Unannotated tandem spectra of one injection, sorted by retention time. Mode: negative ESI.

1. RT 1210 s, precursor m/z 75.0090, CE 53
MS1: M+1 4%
54.759  901
57.348  999
62.556  910
62.681  835
72.774  837
72.993  1311
75.009  10000

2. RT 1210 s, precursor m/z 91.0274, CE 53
59.556  8574
60.188  9951
61.767  8794
64.713  9062
71.109  8662
71.681  9897
87.040  10000

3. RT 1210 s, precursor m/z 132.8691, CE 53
52.950  879
56.892  997
68.996  6235
71.014  1758
72.986  1169
73.068  954
91.992  2402
115.005  1963
132.869  10000

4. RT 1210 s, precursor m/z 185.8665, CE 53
57.976  2524
61.042  1287
61.988  10000
68.931  1000
79.021  1150
91.991  1218
105.056  1288
124.854  1194
139.874  8887
157.884  4836

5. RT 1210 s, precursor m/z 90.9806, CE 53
50.988  6787
51.978  5376
53.944  5771
54.989  6089
54.992  5400
57.009  5415
59.985  10000
60.041  5923
69.077  6348
73.909  5737
81.017  7959
83.004  6040
85.001  8076
87.008  6670
88.015  6035
89.109  5801

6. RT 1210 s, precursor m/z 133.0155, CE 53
68.996  10000
71.014  2660
91.989  2530
115.005  5128

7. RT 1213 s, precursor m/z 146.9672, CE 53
61.988  10000

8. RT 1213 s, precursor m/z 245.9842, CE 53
61.988  10000
91.990  400
91.995  220
116.096  190

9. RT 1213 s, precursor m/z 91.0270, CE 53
67.199  8223
68.119  8164
68.430  8394
78.543  10000

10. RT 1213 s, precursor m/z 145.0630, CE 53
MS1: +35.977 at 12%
73.062  6846
91.990  8135
121.981  7261
133.112  7979
145.064  10000

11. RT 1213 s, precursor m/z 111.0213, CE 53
50.026  4404
51.905  5166
78.960  8330
91.992  6455
111.021  10000

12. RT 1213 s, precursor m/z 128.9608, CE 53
62.053  982
84.944  10000
91.989  1531
91.994  1063
102.016  1102

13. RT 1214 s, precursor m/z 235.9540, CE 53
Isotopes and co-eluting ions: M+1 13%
61.988  10000
91.993  1181
98.950  1077
144.984  889

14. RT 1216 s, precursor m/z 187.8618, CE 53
61.988  10000
91.989  101
141.869  6528
159.880  4922
187.862  591

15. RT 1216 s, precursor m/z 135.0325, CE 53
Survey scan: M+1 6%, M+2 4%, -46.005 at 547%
65.014  4827
66.010  721
89.025  3167
92.026  10000
118.149  952
135.033  8828

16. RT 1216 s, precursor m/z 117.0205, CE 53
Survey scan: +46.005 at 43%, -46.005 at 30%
57.650  1132
58.656  1053
60.597  1230
63.280  1173
73.030  10000
73.423  1176
117.021  1769

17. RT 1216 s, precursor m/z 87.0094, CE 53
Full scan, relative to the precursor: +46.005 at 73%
71.235  9204
73.460  8916
82.342  10000
87.009  9590

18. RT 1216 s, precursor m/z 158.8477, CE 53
59.743  3892
63.100  3894
79.176  4028
91.990  4507
94.371  4048
94.644  4460
114.594  4495
139.906  4346
158.848  10000

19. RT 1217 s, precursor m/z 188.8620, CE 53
61.988  10000
91.989  2061
124.892  2070
137.089  1669
142.870  2084
151.844  1444

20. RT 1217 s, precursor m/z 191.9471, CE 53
61.988  10000
91.026  429
91.994  527
145.864  2937
163.874  1818

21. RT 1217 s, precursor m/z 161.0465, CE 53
59.904  10000
60.081  8294
63.913  7934
142.006  9281

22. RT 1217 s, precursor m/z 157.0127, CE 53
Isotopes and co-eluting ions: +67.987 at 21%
62.965  3469
71.069  3000
76.943  3132
89.025  10000
91.992  4937
119.940  3035
137.918  3301

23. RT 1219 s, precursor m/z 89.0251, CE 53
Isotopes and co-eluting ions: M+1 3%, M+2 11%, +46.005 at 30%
71.014  345
78.073  182
82.907  169
87.009  401
89.025  10000

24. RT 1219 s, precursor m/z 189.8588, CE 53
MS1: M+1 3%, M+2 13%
60.923  172
61.988  10000
91.993  240
101.953  190
119.858  159
143.866  5684
161.877  3596
189.860  636

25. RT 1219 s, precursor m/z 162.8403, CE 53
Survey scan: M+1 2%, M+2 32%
61.988  508
91.992  386
114.041  321
162.841  10000

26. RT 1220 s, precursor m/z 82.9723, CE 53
50.603  9326
53.176  10000

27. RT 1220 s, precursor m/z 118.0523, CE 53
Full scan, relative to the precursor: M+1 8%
74.025  10000
91.989  7358
91.994  6499
118.053  5566

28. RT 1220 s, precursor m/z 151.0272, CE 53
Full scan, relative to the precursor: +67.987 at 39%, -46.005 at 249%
83.886  4753
94.984  5532
110.113  6270
151.028  10000

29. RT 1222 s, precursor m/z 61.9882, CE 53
61.988  10000

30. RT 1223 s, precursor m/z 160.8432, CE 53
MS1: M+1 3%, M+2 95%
86.733  286
90.976  277
141.599  335
160.843  10000

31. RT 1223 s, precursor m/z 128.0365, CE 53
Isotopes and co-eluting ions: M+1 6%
79.459  435
122.571  541
128.037  10000

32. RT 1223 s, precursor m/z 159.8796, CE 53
61.988  10000
84.060  2386
91.991  3391
141.870  5884
159.880  6064

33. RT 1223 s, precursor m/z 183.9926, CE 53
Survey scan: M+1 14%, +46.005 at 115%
57.976  2773
61.988  1108
68.996  10000
69.999  4753
71.978  898
75.892  801
112.987  1028
113.990  1677

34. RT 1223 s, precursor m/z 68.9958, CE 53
59.064  10000

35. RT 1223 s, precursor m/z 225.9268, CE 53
61.988  10000
64.893  674
91.989  1120
170.055  840

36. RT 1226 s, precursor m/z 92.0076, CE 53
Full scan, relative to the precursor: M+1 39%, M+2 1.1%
50.623  8428
50.767  8764
67.591  10000
72.527  9631
75.422  9825

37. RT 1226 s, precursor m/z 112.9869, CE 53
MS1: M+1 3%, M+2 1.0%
68.996  10000
107.002  101
112.987  268

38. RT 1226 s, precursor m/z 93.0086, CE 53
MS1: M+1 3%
52.169  7910
54.115  7354
56.421  6655
57.739  7773
60.509  7451
69.869  8105
70.305  8330
93.011  10000

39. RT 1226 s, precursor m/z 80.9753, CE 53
64.803  10000

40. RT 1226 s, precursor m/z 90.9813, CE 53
72.876  9165
80.265  9722
82.630  10000

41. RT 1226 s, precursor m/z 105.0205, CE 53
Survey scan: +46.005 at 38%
51.886  629
59.014  10000
74.317  688
76.800  696
90.501  706
91.991  1486
100.507  731
105.021  1118

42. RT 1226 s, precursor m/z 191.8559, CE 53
61.988  10000
63.941  310
91.991  439
145.864  1785
163.874  1024

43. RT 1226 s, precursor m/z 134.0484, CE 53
91.990  2983
107.038  3135
128.017  1658
134.048  10000

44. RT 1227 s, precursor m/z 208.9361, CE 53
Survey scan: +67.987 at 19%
61.988  10000
68.996  1549
91.989  1586
135.081  1302

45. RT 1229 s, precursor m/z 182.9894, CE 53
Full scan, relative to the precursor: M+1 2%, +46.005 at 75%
68.996  10000
112.987  2321

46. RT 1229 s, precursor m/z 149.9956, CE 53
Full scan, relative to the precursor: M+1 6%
60.495  6406
111.744  6675
120.145  8486
124.373  9102
126.365  6953
129.675  7349
148.410  7256
149.995  10000

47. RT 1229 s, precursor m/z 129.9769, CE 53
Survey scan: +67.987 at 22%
52.907  426
56.021  377
61.988  10000
91.990  524

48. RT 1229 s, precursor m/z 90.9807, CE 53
71.105  10000

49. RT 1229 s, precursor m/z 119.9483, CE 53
60.113  613
60.510  628
61.714  594
61.988  10000
68.108  766
78.814  744
91.992  1137
100.946  735

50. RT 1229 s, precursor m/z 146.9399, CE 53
61.988  10000

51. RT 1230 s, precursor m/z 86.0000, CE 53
54.527  2240
57.971  2415
60.288  2637
83.992  2764
86.000  10000

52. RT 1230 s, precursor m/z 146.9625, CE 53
61.988  10000

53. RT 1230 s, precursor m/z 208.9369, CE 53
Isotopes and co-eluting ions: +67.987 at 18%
61.988  10000
62.861  1020
66.277  1157
68.492  1235
91.992  2083
145.608  1135

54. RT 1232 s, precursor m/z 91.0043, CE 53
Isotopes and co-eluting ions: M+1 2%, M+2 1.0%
52.659  6187
54.856  7412
56.815  6499
75.050  10000
80.340  8018
80.448  7393
83.925  8931

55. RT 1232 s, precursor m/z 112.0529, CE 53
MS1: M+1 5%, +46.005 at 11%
56.408  330
78.613  367
108.636  422
112.053  10000

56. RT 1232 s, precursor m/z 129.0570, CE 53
56.060  1682
56.063  1578
67.058  1962
83.940  1873
84.943  10000
85.074  1998

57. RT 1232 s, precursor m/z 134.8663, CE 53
65.014  5547
66.010  2410
89.025  2349
91.993  720
92.026  10000
106.030  717
134.867  5464

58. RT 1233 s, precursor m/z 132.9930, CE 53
67.964  1564
68.091  1686
68.996  10000
91.990  2255

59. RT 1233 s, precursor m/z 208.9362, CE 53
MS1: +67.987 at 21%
50.446  792
51.156  742
52.491  829
55.140  826
61.988  10000
66.586  880
75.309  1000
84.966  1044
91.993  1765
104.675  988

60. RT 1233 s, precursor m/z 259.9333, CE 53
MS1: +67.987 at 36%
60.668  2235
61.988  10000
91.989  3052
106.972  2974
110.329  2269

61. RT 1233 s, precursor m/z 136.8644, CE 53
62.468  3213
85.923  3601
93.036  3696
103.823  3765
119.201  3354
136.864  10000

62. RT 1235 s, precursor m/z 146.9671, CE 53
61.988  10000

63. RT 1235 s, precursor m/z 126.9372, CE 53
63.313  697
70.130  673
71.308  779
78.437  763
82.947  10000
86.578  840
91.993  1818
106.507  888

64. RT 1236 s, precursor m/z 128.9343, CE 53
55.601  1658
60.366  1699
63.426  1698
82.450  1625
84.944  10000
91.990  2402

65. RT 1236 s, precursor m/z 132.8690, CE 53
54.852  909
55.452  1020
68.996  6074
69.174  1114
80.304  1226
84.843  1329
96.729  1260
101.100  1180
132.869  10000

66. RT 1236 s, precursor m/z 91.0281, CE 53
50.790  8940
51.195  8940
52.092  7588
55.597  9180
63.923  10000
65.353  8286
80.703  9146

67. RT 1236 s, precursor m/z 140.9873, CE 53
54.308  8784
84.169  10000

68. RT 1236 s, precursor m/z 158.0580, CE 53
56.451  1515
61.422  1464
61.988  10000
62.042  1447
81.575  1703
97.803  1711
99.817  1849
112.053  7202

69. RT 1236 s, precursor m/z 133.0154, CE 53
68.996  10000
93.932  2781
110.140  2451
115.005  2755

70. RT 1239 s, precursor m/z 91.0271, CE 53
52.307  7710
61.169  10000
76.816  7612
85.857  7974

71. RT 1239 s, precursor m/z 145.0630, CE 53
50.411  6733
66.222  8784
72.730  9038
101.073  9717
104.931  8369
120.722  8130
125.453  7979
136.973  10000
139.308  9961
140.505  9336

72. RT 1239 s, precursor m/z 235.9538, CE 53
51.008  407
61.988  10000
83.048  415
108.109  467
208.248  483

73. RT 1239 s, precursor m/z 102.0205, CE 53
56.824  7207
60.780  7109
61.910  6987
68.620  6909
82.910  7148
91.990  10000

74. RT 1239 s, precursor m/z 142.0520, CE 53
72.637  5059
91.993  10000
122.406  5264

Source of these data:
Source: Mus musculus
MS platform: Thermo Q Exactive Orbitrap
Study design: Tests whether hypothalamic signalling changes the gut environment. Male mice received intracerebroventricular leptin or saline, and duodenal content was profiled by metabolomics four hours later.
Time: 4 h after injection
Dose: 3 µg per mouse
Treatment: intracerebroventricular leptin
Material: duodenum intestinal content
Sample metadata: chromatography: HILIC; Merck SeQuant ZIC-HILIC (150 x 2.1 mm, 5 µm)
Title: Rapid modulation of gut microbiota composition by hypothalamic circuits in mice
